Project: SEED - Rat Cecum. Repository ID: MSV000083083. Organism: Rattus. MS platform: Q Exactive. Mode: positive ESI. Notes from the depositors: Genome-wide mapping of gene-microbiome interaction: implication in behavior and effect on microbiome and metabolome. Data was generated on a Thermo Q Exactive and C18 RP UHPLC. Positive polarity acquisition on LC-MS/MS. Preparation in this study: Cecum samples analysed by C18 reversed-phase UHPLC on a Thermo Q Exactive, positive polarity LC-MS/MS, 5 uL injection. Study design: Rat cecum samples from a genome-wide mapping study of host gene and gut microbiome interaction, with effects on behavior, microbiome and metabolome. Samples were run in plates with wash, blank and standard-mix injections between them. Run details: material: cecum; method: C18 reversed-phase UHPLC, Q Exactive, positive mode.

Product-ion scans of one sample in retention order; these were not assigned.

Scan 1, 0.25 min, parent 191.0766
mass_to_charge = { 62.9821, 84.0809, 122.9245, 147.0028, 173.0300, 174.0138, 174.9978, 191.0766 };
height = { 16, 1, 9, 3, 1, 16, 10, 100 };

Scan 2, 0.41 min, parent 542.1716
mass_to_charge = { 94.9447, 159.0283, 174.0385, 290.0872 };
height = { 5, 30, 100, 40 };

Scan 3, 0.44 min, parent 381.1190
mass_to_charge = { 61.0413, 68.0029, 84.0807, 86.9689, 129.1022, 157.9883, 189.0730, 308.1641, 381.1190 };
height = { 6, 5, 10, 6, 15, 9, 7, 7, 100 };

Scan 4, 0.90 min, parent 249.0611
mass_to_charge = { 84.9597, 116.8624, 126.8611, 192.9107, 198.2168, 204.0156, 210.9212, 215.0393, 249.0611 };
height = { 7, 6, 6, 11, 6, 6, 7, 6, 100 };

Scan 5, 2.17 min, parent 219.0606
mass_to_charge = { 62.9821, 74.8889, 133.0238, 149.0184, 219.0603 };
height = { 13, 4, 13, 17, 100 };

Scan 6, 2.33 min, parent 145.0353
mass_to_charge = { 62.9295, 84.9597, 97.0076, 121.9661, 122.0191, 128.0493 };
height = { 2, 6, 10, 15, 100, 5 };

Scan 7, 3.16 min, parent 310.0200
mass_to_charge = { 228.0479, 229.0543, 247.0746, 265.0850, 310.0220 };
height = { 100, 30, 7, 9, 21 };

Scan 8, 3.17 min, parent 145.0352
mass_to_charge = { 62.9294, 78.9973, 84.9598, 97.0075, 103.9556, 104.0087, 121.9661, 122.0192, 123.0225 };
height = { 4, 2, 4, 7, 3, 3, 21, 100, 2 };

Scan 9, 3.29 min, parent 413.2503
mass_to_charge = { 62.0066, 118.8769, 123.8944, 156.0761, 236.9212, 413.2516 };
height = { 6, 8, 6, 10, 8, 100 };

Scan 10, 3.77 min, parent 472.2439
mass_to_charge = { 103.0409, 124.0762, 159.1174, 161.1338, 168.0662, 180.1018, 181.1057, 255.8324, 281.2830, 303.1693, 347.1578 };
height = { 3, 3, 5, 3, 4, 100, 4, 3, 3, 22, 21 };

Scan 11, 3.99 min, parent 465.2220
mass_to_charge = { 62.9825, 80.9481, 126.0224, 447.2136, 465.2247 };
height = { 7, 62, 9, 14, 100 };

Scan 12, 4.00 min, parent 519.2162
mass_to_charge = { 62.9821, 80.9481, 87.9770, 107.9373, 152.9647, 202.7818, 235.1534, 271.1025, 293.0845, 294.0866, 311.0948, 312.0984, 457.2740 };
height = { 11, 4, 72, 3, 23, 3, 3, 67, 94, 4, 100, 7, 3 };

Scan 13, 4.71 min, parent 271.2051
mass_to_charge = { 67.0076, 95.0856, 107.0856, 131.0857, 145.1008, 147.1169, 161.1322, 174.9641, 177.1267, 197.1316, 253.1951 };
height = { 14, 24, 20, 22, 22, 62, 17, 16, 21, 27, 100 };

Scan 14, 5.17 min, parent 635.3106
mass_to_charge = { 97.9304, 224.0592, 242.0703, 331.1327, 349.1431, 350.1461, 367.1552, 456.2180, 510.2267, 594.0270 };
height = { 3, 24, 4, 8, 100, 8, 31, 4, 14, 5 };

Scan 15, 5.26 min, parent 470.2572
mass_to_charge = { 73.0033, 80.9480, 359.1776, 390.0014, 429.2296, 447.2411, 448.2453 };
height = { 2, 10, 2, 2, 28, 100, 13 };

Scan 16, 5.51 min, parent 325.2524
mass_to_charge = { 73.0956, 78.8992, 105.0704, 107.0862, 121.1021, 133.1004, 145.1010, 147.1169, 184.0017, 199.1487, 213.1634, 255.2106, 307.2430, 325.2498 };
height = { 4, 4, 6, 5, 5, 5, 33, 78, 5, 8, 6, 7, 19, 100 };

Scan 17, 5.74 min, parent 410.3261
mass_to_charge = { 147.1174, 209.7822, 357.2806, 410.3238 };
height = { 42, 29, 43, 100 };

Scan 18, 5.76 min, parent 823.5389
mass_to_charge = { 173.1839, 413.2356, 431.2470, 432.2522, 449.2576, 450.2589, 467.2682, 730.6993, 799.9329 };
height = { 3, 48, 60, 6, 100, 4, 17, 3, 4 };

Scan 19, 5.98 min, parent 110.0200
mass_to_charge = { 67.0545, 72.9372, 77.9988, 87.0040, 90.9477, 96.0092 };
height = { 6, 8, 7, 100, 3, 12 };

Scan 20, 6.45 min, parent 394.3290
mass_to_charge = { 130.8438, 335.1685, 353.1797, 394.3290 };
height = { 5, 7, 20, 100 };

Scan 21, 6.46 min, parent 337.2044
mass_to_charge = { 51.5502, 57.5496, 66.8968, 71.8220, 72.6748, 75.3306, 104.6551, 146.5197, 173.4552, 319.1948, 337.2049 };
height = { 3, 3, 3, 3, 3, 3, 3, 4, 3, 20, 100 };

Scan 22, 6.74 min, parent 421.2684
mass_to_charge = { 79.8720, 90.9616, 146.9821, 189.9665, 237.2154, 299.0772, 321.1420, 421.2746 };
height = { 5, 5, 12, 5, 6, 7, 9, 100 };

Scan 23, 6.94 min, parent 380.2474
mass_to_charge = { 86.8689, 321.2118, 339.2217, 340.2256, 357.2339 };
height = { 6, 39, 100, 9, 48 };

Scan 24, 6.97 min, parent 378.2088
mass_to_charge = { 102.9466, 131.9129, 140.1006, 150.1845, 172.9474, 333.1503, 335.1660, 336.1700, 337.1823, 338.1858, 355.1920 };
height = { 3, 3, 3, 4, 4, 6, 38, 5, 100, 8, 46 };

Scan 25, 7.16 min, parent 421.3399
mass_to_charge = { 53.9590, 80.9479, 89.0600, 90.9770, 146.9822, 181.7936, 367.7474, 421.3397 };
height = { 2, 2, 2, 3, 5, 2, 3, 100 };

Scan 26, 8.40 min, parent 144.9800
mass_to_charge = { 62.9294, 103.9554, 121.9660, 144.9819 };
height = { 20, 13, 100, 3 };

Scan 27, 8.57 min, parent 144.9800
mass_to_charge = { 62.9294, 103.9555, 121.9660, 144.9820 };
height = { 20, 13, 100, 3 };

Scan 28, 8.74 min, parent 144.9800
mass_to_charge = { 62.9294, 103.9554, 121.9660, 144.9819 };
height = { 20, 13, 100, 3 };

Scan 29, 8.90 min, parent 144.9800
mass_to_charge = { 62.9294, 103.9554, 121.9660, 144.9820 };
height = { 19, 13, 100, 3 };

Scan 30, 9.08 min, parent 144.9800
mass_to_charge = { 62.9294, 103.9555, 121.9660, 144.9820 };
height = { 20, 13, 100, 4 };

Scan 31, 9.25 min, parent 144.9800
mass_to_charge = { 62.9294, 103.9554, 121.9660, 144.9819 };
height = { 18, 12, 100, 3 };

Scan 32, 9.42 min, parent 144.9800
mass_to_charge = { 62.9294, 103.9555, 121.9660, 144.9821 };
height = { 19, 14, 100, 3 };

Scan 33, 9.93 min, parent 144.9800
mass_to_charge = { 62.9294, 103.9555, 121.9661, 144.9820 };
height = { 19, 10, 100, 3 };

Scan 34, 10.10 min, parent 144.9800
mass_to_charge = { 62.9294, 103.9555, 121.9661, 144.9821 };
height = { 18, 10, 100, 3 };

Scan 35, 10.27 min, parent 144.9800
mass_to_charge = { 62.9294, 103.9555, 121.9661, 144.9821 };
height = { 20, 12, 100, 4 };

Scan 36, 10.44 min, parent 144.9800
mass_to_charge = { 62.9294, 103.9554, 121.9660, 144.9819 };
height = { 20, 12, 100, 3 };

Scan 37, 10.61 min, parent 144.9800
mass_to_charge = { 62.9294, 103.9554, 121.9660, 144.9819 };
height = { 20, 12, 100, 3 };

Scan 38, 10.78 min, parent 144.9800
mass_to_charge = { 62.9294, 103.9555, 121.9661, 144.9820 };
height = { 19, 13, 100, 3 };

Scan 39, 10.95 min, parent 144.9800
mass_to_charge = { 62.9294, 103.9555, 121.9661, 144.9820 };
height = { 19, 12, 100, 3 };

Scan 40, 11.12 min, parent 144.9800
mass_to_charge = { 62.9294, 103.9555, 121.9661, 144.9821 };
height = { 19, 12, 100, 4 };

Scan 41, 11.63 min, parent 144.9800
mass_to_charge = { 62.9294, 103.9554, 121.9660, 144.9819 };
height = { 21, 13, 100, 4 };

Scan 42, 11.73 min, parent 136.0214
mass_to_charge = { 114.0144, 121.0888, 136.0215 };
height = { 1, 2, 100 };

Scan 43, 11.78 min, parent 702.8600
mass_to_charge = { 90.9766, 158.9640, 226.9514, 294.9376, 362.9263 };
height = { 60, 62, 100, 2, 13 };

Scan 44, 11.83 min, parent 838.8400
mass_to_charge = { 90.9766, 143.0779, 158.9642, 226.9513, 362.9276, 372.1329, 438.0852, 605.0430, 779.1699 };
height = { 35, 7, 53, 100, 10, 8, 8, 9, 8 };
